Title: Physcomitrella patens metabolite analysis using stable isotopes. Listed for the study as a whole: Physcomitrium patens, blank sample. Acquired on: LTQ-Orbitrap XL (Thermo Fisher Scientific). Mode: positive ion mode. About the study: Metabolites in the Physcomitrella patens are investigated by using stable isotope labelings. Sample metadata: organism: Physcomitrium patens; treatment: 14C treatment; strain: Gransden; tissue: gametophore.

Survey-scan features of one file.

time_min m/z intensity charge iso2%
25.23 732.324 5.0e5 - -
25.23 737.341 4.0e5 1 42
25.23 1121.285 1.9e5 - -
25.27 355.158 5.7e5 - -
25.27 356.161 5.0e5 - -
25.27 354.155 3.9e5 - -
25.27 357.165 3.1e5 - -
25.27 358.168 1.6e5 - -
25.30 418.244 3.1e5 - -
25.30 419.247 2.0e5 1 21
25.34 258.243 8.9e5 1 -
25.34 669.344 1.8e5 - -
25.34 668.340 1.4e5 - -
25.38 557.259 5.6e5 - -
25.38 558.263 4.4e5 - -
25.38 559.266 3.6e5 - -
25.38 357.174 3.0e5 - -
25.38 560.270 2.8e5 - -
25.38 356.170 2.3e5 - -
25.38 561.273 2.1e5 1 -
25.38 209.154 2.0e5 - -
25.38 358.177 2.0e5 - -
25.38 637.251 1.6e5 1 -
25.38 210.157 1.5e5 - -
25.41 462.224 5.7e5 1 27
25.41 324.172 2.8e5 - -
25.41 323.168 2.6e5 - -
25.41 322.165 1.8e5 - -
25.41 325.175 1.7e5 - -
25.41 639.267 1.5e5 1 32
25.45 475.237 6.0e5 - -
25.45 193.150 6.0e5 - -
25.45 476.240 5.2e5 - -
25.45 440.200 5.2e5 - -
25.45 474.234 5.1e5 - -
25.45 441.203 3.9e5 - -
25.45 477.244 3.2e5 - -
25.45 194.153 3.0e5 - -
25.45 442.207 2.6e5 - -
25.45 933.443 2.4e5 1 67
25.45 503.268 2.2e5 - -
25.45 932.440 2.1e5 - -
25.45 478.247 1.8e5 - -
25.45 502.265 1.7e5 - -
25.45 504.272 1.7e5 - -
25.45 430.235 1.6e5 - -
25.45 429.231 1.5e5 - -
25.45 443.210 1.5e5 - -
25.45 428.228 1.5e5 - -
25.49 439.196 4.0e5 - -
25.49 249.061 2.9e5 - -
25.49 250.064 2.1e5 - -
25.49 931.437 1.6e5 - -
25.53 633.255 4.0e5 1 -
25.60 539.249 4.8e5 - -
25.60 291.195 3.4e5 - -
25.60 540.252 3.4e5 - -
25.60 541.255 2.7e5 - -
25.60 542.259 2.4e5 - -
25.60 292.199 2.3e5 - -
25.60 543.262 1.5e5 - -
25.64 1121.486 1.6e5 - -
25.71 458.174 2.1e5 - -
25.71 459.178 2.0e5 - -
25.71 493.211 1.9e5 - -
25.71 494.215 1.9e5 - -
25.74 1119.880 3.1e5 - -
25.74 655.280 3.0e5 1 -
25.77 1119.679 3.1e5 - -
25.77 1118.275 1.6e5 - -
25.80 244.263 2.4e5 1 -
25.87 460.225 9.8e5 - -
25.87 459.222 8.8e5 - -
25.87 461.229 7.5e5 - -
25.87 477.252 6.4e5 - -
25.87 476.248 5.7e5 - -
25.87 442.215 5.6e5 - -
25.87 462.232 5.6e5 1 24
25.87 355.157 5.5e5 - -
25.87 478.255 4.8e5 - -
25.87 441.211 4.6e5 - -
25.87 356.161 4.6e5 - -
25.87 354.154 4.2e5 - -
25.87 443.218 3.9e5 - -
25.87 479.259 3.3e5 - -
25.87 357.164 2.9e5 - -
25.87 193.158 2.7e5 - -
25.87 444.222 2.5e5 1 29
25.87 211.169 1.9e5 - -
25.87 480.262 1.9e5 1 22
25.87 175.148 1.8e5 - -
25.87 358.167 1.5e5 1 -
25.91 1120.682 2.7e5 - -
25.91 1119.277 2.6e5 - -
25.94 227.153 3.4e5 - -
25.94 457.206 2.4e5 - -
25.94 529.227 2.2e5 - -
25.94 1118.475 2.1e5 - -
25.94 530.230 1.7e5 - -
25.98 1120.883 2.4e5 - -
